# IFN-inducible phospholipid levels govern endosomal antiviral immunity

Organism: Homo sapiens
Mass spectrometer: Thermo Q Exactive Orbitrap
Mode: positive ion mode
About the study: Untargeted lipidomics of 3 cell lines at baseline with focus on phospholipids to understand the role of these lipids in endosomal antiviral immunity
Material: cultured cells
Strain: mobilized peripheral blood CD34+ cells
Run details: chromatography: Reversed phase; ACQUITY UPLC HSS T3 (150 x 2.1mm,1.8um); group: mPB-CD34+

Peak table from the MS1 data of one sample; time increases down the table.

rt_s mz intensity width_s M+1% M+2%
586 857.5855 3.8e4 12 - -
586 217.0118 3.7e4 138 - -
586 260.1535 3.1e4 117 - -
586 804.4919 2.9e4 4 - -
586 625.5200 2.3e4 4 - -
586 263.0915 1.9e4 155 - -
586 823.4554 1.7e4 3 - -
586 605.5503 1.4e4 6 - -
586 159.0079 1.2e4 8 - -
586 439.4045 1.2e4 4 - -
586 218.0323 8.4e4 150 - -
586 814.5335 6.4e4 12 55 -
586 414.4306 2.1e4 9 - -
586 716.5568 1.3e4 10 - -
588 786.5010 5.0e4 5 40 -
588 692.5582 2.7e4 7 - -
588 183.1771 1.4e4 81 - -
588 143.9810 1.3e4 15 - -
588 672.5413 2.3e4 7 - -
588 186.1490 1.4e4 9 - -
588 216.1789 1.4e4 21 - -
589 178.0499 3.7e4 152 - -
589 842.5698 1.8e4 4 - -
589 194.9606 1.7e4 68 - -
589 941.5599 1.7e4 12 - -
589 244.9541 1.7e4 82 - -
589 249.2431 1.6e4 7 - -
589 316.2120 1.2e4 5 - -
589 134.1176 1.1e4 9 - -
590 219.0654 5.6e4 155 - -
590 192.9445 1.6e4 7 - -
590 235.9869 1.4e4 7 - -
590 248.0653 1.3e4 5 - -
590 227.0014 1.3e4 5 - -
590 249.1853 1.3e4 64 - -
591 770.5104 2.8e4 4 - -
591 822.5995 2.4e4 9 - -
591 127.1182 1.9e4 22 - -
591 225.9976 1.3e4 5 - -
591 268.0610 1.3e4 5 - -
591 182.1653 1.1e4 34 - -
592 218.0701 7.8e4 145 - -
592 766.5735 7.5e4 6 47 -
592 718.5741 7.3e4 11 42 -
592 544.4573 6.8e4 6 29 -
592 818.5679 3.7e4 14 60 -
592 368.3888 3.5e4 5 - -
592 127.1269 2.8e4 23 - -
592 882.5975 2.3e4 10 53 -
592 169.1773 1.8e4 7 - -
592 704.5581 1.6e4 5 - -
592 133.1444 1.4e4 8 - -
592 183.1791 1.3e4 7 - -
592 285.2254 1.3e4 32 - -
593 917.5603 5.5e4 7 55 -
593 774.5406 3.6e4 10 - -
593 705.5273 3.4e4 9 - -
593 730.5376 3.0e4 7 - -
593 134.1448 1.2e4 30 - -
593 700.5720 9.0e4 10 46 -
593 841.5277 6.3e4 7 51 -
593 753.5890 2.5e4 3 - -
593 155.9954 2.0e4 153 - -
593 741.5974 2.0e4 17 - -
593 836.5141 1.7e4 9 - -
595 886.6310 7.0e4 7 55 -
595 180.0453 1.7e4 82 - -
595 183.1776 1.4e4 62 - -
595 768.4937 7.8e4 5 - -
595 792.6199 6.0e4 5 48 -
595 808.0764 2.1e4 5 - -
595 730.5735 1.9e4 10 - -
595 790.6298 1.9e4 14 - -
595 742.5725 1.7e4 6 - -
595 799.6034 1.7e4 5 - -
595 282.2541 1.6e4 11 - -
596 783.0685 6.2e4 5 - -
596 1484.1037 4.3e4 4 72 -
596 816.5865 3.8e4 5 - -
596 880.4976 3.6e4 7 - -
596 840.5247 3.6e4 5 - -
596 864.5685 3.1e4 5 - -
596 876.5234 3.0e4 5 - -
596 127.1273 2.9e4 31 - -
596 385.3466 2.8e4 105 - -
596 858.5524 2.6e4 5 - -
596 556.5300 2.4e4 6 - -
596 853.4780 2.3e4 5 83 -
596 943.5741 2.3e4 7 - -
596 821.0848 2.2e4 7 - -
596 237.1373 1.6e4 5 - -
596 578.9031 1.5e4 11 - -
596 216.1789 1.4e4 7 - -
596 227.2117 1.4e4 14 - -
596 155.1753 1.3e4 7 - -
597 692.5223 1.0e5 5 48 -
597 833.6512 9.9e4 5 55 -
597 744.5894 9.6e4 7 52 -
597 894.6684 5.8e4 9 53 -
597 877.5251 5.6e4 5 68 -
597 772.0760 3.4e4 5 - -
597 861.5286 2.5e4 5 - -
597 882.4922 2.4e4 5 - -
597 190.1437 2.0e4 4 - -
597 861.6680 2.0e4 3 - -
597 548.5163 1.8e4 7 - -
597 516.9656 1.5e4 14 - -
598 277.1689 1.9e4 104 - -
598 183.1941 1.2e4 9 - -
598 796.0761 6.3e4 5 - -
598 700.5277 5.9e4 6 43 -
598 798.5984 3.0e4 10 - -
598 879.4931 2.3e4 4 - -
598 163.1692 1.6e4 7 - -
598 302.9048 1.5e4 19 - -
598 657.4610 1.5e4 17 - -
598 136.0872 1.4e4 19 - -
600 824.5562 7.6e4 8 50 -
600 770.6027 6.0e4 10 - -
600 762.5018 3.6e4 5 - -
600 903.5402 3.5e4 5 73 -
600 530.4779 3.2e4 3 - -
600 159.0417 3.1e4 12 - -
600 535.4337 2.9e4 5 - -
600 783.6363 2.9e4 3 - -
600 163.1329 2.4e4 31 - -
600 866.5400 2.4e4 4 - -
600 890.5844 1.6e4 3 - -
600 414.3213 1.4e4 13 - -
600 503.4094 1.4e4 7 - -
600 259.0967 1.3e4 10 - -
600 868.6528 9.3e4 5 58 -
600 256.2635 5.0e4 509 - -
600 577.5170 3.8e4 5 - -
600 809.0835 3.5e4 7 57 -
600 848.5572 3.1e4 7 - -
600 241.2163 2.0e4 650 - -
600 258.1380 1.8e4 89 - -
600 279.2318 1.6e4 133 - -
600 235.1218 1.5e4 12 - -
601 483.4408 4.8e4 5 - -
601 141.1329 4.3e4 54 - -
601 884.6127 3.1e4 10 - -
601 505.4225 3.0e4 9 - -
601 824.6145 2.3e4 5 - -
601 297.2424 1.9e4 577 - -
601 252.2280 1.5e4 22 - -
601 473.2651 1.4e4 35 - -
601 182.1653 1.2e4 11 - -
602 788.5173 7.5e4 8 - -
602 603.5323 5.3e4 6 50 -
602 316.9202 4.7e4 88 - -
602 771.6082 2.9e4 10 - -
602 283.2634 2.7e4 538 - -
602 634.5771 2.6e4 8 - -
602 782.5085 2.5e4 5 - -
602 278.1275 1.8e4 65 - -
602 732.5900 1.6e4 5 - -
602 775.6401 1.6e4 12 - -
602 310.3104 1.3e4 18 - -
603 536.1653 7.1e4 4 53 45
603 538.5192 6.8e4 4 - -
603 520.5090 5.6e4 3 - -
603 547.4001 5.5e4 5 - -
603 596.5730 5.3e4 4 - -
603 748.5866 4.3e4 8 56 -
603 802.6056 2.6e4 4 - -
603 341.3051 1.5e4 7 - -
603 888.6468 9.2e4 10 57 21
603 826.6060 7.2e4 5 44 -
603 806.5082 7.1e4 5 41 -
603 755.6143 6.8e4 5 48 -
603 809.6509 6.6e4 9 46 -
603 627.5337 6.4e4 5 41 -
603 825.4714 4.3e4 3 - -
603 870.6687 3.9e4 6 - -
603 769.6300 3.8e4 5 - -
603 897.4944 3.7e4 6 - -
603 562.9293 3.3e4 72 - -
603 828.4904 2.2e4 3 - -
603 875.5134 1.8e4 5 - -
603 236.0424 1.7e4 44 - -
603 195.1229 1.6e4 172 - -
605 789.5196 3.5e4 5 - -
605 838.5300 2.6e4 7 - -
605 561.4484 2.1e4 4 - -
605 815.6270 1.8e4 7 - -
605 521.4567 1.7e4 3 - -
605 271.2269 1.6e4 19 - -
605 820.5841 7.9e4 7 63 -
605 738.5426 7.5e4 9 57 -
605 556.4936 3.4e4 7 - -
605 227.2117 1.3e4 16 - -
607 764.5583 1.8e4 6 - -
607 155.1750 1.4e4 5 - -
607 244.1909 1.1e4 9 - -
608 774.6003 1.0e5 11 41 -
608 938.6637 1.7e4 6 - -
608 485.3590 1.4e4 7 - -
608 660.5412 1.3e4 6 - -
609 800.6156 3.7e4 9 49 -
609 718.5733 1.9e4 12 - -
609 919.5738 1.8e4 7 - -
609 549.4494 1.4e4 4 - -
609 240.9754 1.4e4 12 - -
610 732.5538 7.0e4 7 68 -
610 728.6038 6.2e4 17 50 -
610 497.4562 2.1e4 9 - -
610 235.2283 1.9e4 7 - -
610 587.4643 1.6e4 4 - -
610 509.4562 1.5e4 5 - -
610 660.5928 1.4e4 8 - -
610 544.4932 1.3e4 4 - -
610 133.1444 1.1e4 7 - -
610 517.4252 6.0e4 10 37 -
610 814.5315 4.1e4 5 - -
610 582.5096 3.1e4 7 - -
610 744.5883 3.1e4 9 44 -
610 169.1774 1.9e4 14 - -
610 222.0048 1.4e4 28 - -
610 264.1572 1.3e4 12 - -
612 720.5896 8.4e4 9 47 -
612 204.9951 6.3e4 127 - -
612 835.6675 3.4e4 8 69 -
612 165.9654 1.1e4 7 - -
612 572.4883 9.4e4 6 36 -
612 155.1477 6.1e4 50 - -
612 768.5874 5.9e4 8 57 -
612 238.0609 4.3e4 155 - -
612 197.1977 2.7e4 6 - -
612 640.5869 2.5e4 7 - -
612 613.5146 1.9e4 4 - -
612 369.3515 1.4e4 10 - -
612 244.9541 1.1e4 7 - -
613 183.1770 1.6e4 24 - -
613 861.6208 1.5e4 5 - -
613 365.1053 1.5e4 14 - -
613 222.0398 1.4e4 9 - -
613 250.2508 1.3e4 17 - -
613 244.0607 1.1e4 11 - -
614 790.5626 2.8e4 7 54 -
614 299.2581 1.5e4 12 - -
614 608.5248 1.5e4 7 - -
615 784.5828 9.9e4 10 40 -
615 155.1481 6.0e4 12 - -
615 822.6365 4.3e4 11 61 -
615 886.6283 3.5e4 10 55 -
615 914.6617 2.8e4 13 65 -
615 881.4995 2.7e4 9 - -
615 809.4767 2.0e4 3 - -
615 781.6202 1.5e4 4 - -
615 570.5088 1.4e4 7 - -
615 203.0087 1.2e4 12 - -
615 800.5561 1.0e5 8 46 -
615 742.6188 6.7e4 7 52 -
615 742.5350 4.0e4 6 51 -
615 127.1257 3.5e4 7 - -
615 840.5459 3.4e4 5 - -
615 618.5453 2.4e4 16 - -
615 822.5388 2.0e4 7 - -
615 216.0530 1.9e4 141 - -
615 280.1623 1.5e4 5 - -
615 197.1939 1.4e4 19 - -
615 548.9136 1.4e4 4 - -
615 272.2584 1.1e4 7 - -
617 940.6781 2.6e4 9 69 -
617 869.5589 1.7e4 7 - -
617 785.6522 1.0e5 9 49 -
617 772.6207 7.3e4 12 47 -
617 895.5749 4.7e4 9 44 -
617 846.6687 3.9e4 7 - -
617 589.4945 2.8e4 7 - -
617 804.5862 2.8e4 17 - -
617 912.6438 2.6e4 8 73 -
617 249.2481 2.4e4 9 - -
617 826.5716 2.1e4 6 - -
617 807.6335 1.6e4 7 - -
617 281.2474 1.4e4 17 - -
619 632.5607 2.5e4 14 60 -
619 183.0100 1.4e4 17 - -
619 129.1023 1.3e4 20 - -
619 200.1645 1.3e4 14 - -
619 790.5307 9.9e4 6 40 -
619 833.6486 8.4e4 7 51 -
619 605.5486 8.2e4 5 44 -
619 558.5089 6.2e4 5 43 -
619 369.4285 5.1e4 57 - -
619 563.4644 4.9e4 6 - -
619 875.5109 3.1e4 6 - -
619 848.6154 3.1e4 7 77 -
619 804.6213 3.1e4 3 - -
619 784.5262 3.0e4 3 - -
619 172.1526 1.9e4 242 - -
620 756.6349 6.1e4 7 60 -
620 523.4719 5.4e4 5 - -
620 141.1331 4.7e4 16 - -
620 658.5616 3.3e4 10 55 -
620 596.5245 1.4e4 3 - -
621 224.0259 6.3e4 100 - -
621 206.9920 3.6e4 129 - -
621 656.4587 3.5e4 55 - -
621 197.1978 2.8e4 7 - -
621 285.2423 2.1e4 10 - -
621 141.0917 2.0e4 51 - -
621 798.6336 1.7e4 12 - -
621 511.4720 1.5e4 5 - -
621 171.1379 1.5e4 21 - -
621 227.2008 1.4e4 31 - -
622 202.9693 9.6e4 40 - -
622 781.5702 9.5e4 3 - -
622 822.5998 8.8e4 9 59 -
622 610.1840 8.7e4 4 57 37
622 136.9402 7.8e4 143 - -
622 218.9433 7.8e4 113 - -
622 448.9785 6.2e4 116 - -
622 464.9525 5.2e4 118 - -
622 837.6838 5.0e4 7 47 -
622 610.5766 4.8e4 11 42 -
622 366.9755 4.7e4 108 - -
622 382.9493 4.3e4 117 - -
622 546.9557 4.0e4 62 - -
622 351.0016 3.6e4 21 - -
622 530.9818 3.5e4 155 - -
622 276.9019 2.9e4 49 - -
622 137.0961 2.9e4 378 - -
622 260.9278 2.8e4 103 - -
622 634.5407 2.8e4 3 - -
622 208.9908 2.7e4 127 - -
622 450.9368 2.5e4 95 - -
622 244.9540 2.4e4 6 - -
622 398.9234 2.3e4 126 - -
622 831.6950 2.2e4 3 - -
622 292.8759 2.1e4 133 - -
622 516.9667 2.0e4 3 - -
622 234.9173 1.9e4 71 - -
622 132.1339 1.8e4 5 - -
622 854.5830 1.8e4 8 - -
622 235.2282 1.8e4 48 - -
622 278.2884 1.7e4 50 - -
622 249.2430 1.7e4 9 - -
622 628.9585 1.6e4 30 - -
622 844.5816 1.6e4 7 - -
622 302.9047 1.5e4 15 - -
622 578.9040 1.4e4 13 - -
622 641.5339 1.4e4 5 - -
622 188.1646 1.3e4 8 - -
622 219.0049 9.9e4 164 - -
622 972.7339 5.4e4 4 54 -
622 736.5430 5.1e4 5 - -
622 237.0409 5.0e4 159 - -
622 228.0216 2.5e4 102 - -
622 756.5828 1.7e4 3 - -
622 219.0404 1.4e4 14 - -
622 153.0636 1.4e4 24 - -
622 140.1263 1.3e4 6 - -
624 584.5247 8.7e4 6 40 -
624 840.6491 4.7e4 9 60 -
624 589.4796 4.1e4 5 - -
624 549.4878 3.6e4 6 - -
624 611.4277 2.4e4 5 - -
624 248.0653 2.3e4 42 - -
624 647.4997 2.0e4 7 - -
624 690.5660 1.5e4 9 - -
624 311.2578 1.4e4 7 - -
624 490.4255 6.8e4 5 38 -
624 660.5560 3.7e4 4 - -
624 946.7189 3.7e4 4 - -
624 799.6689 3.4e4 7 51 -
624 790.5606 2.6e4 17 - -
624 799.6064 2.5e4 9 - -
624 255.0178 2.4e4 83 - -
624 916.6783 2.2e4 11 - -
624 545.4565 1.9e4 9 - -
624 203.0088 1.5e4 42 - -
624 180.0453 1.4e4 68 - -
624 862.6306 1.1e4 3 - -
625 610.5405 7.9e4 7 41 -
625 636.5924 7.8e4 14 46 -
625 223.0056 3.6e4 109 - -
625 615.4961 3.0e4 6 - -
625 1440.9912 2.0e4 3 - -
625 272.2583 1.5e4 68 - -
625 250.2509 1.2e4 24 - -
625 270.0580 1.1e4 9 - -
626 201.9756 4.2e4 171 - -
626 202.9737 3.0e4 176 - -
626 716.4253 1.5e4 42 - -
626 155.1748 1.4e4 12 - -
626 185.2013 1.3e4 9 - -
626 301.1410 1.2e4 23 - -
626 132.1451 1.2e4 9 - -
627 636.5561 5.0e4 5 40 -
627 1467.0064 4.6e4 4 94 -
627 824.5541 4.3e4 5 54 -
627 599.5033 4.2e4 7 - -
627 577.4804 3.8e4 6 - -
627 163.9685 2.3e4 115 - -
627 192.9445 2.1e4 58 - -
627 222.0398 1.8e4 68 - -
627 1450.9840 1.6e4 4 - -
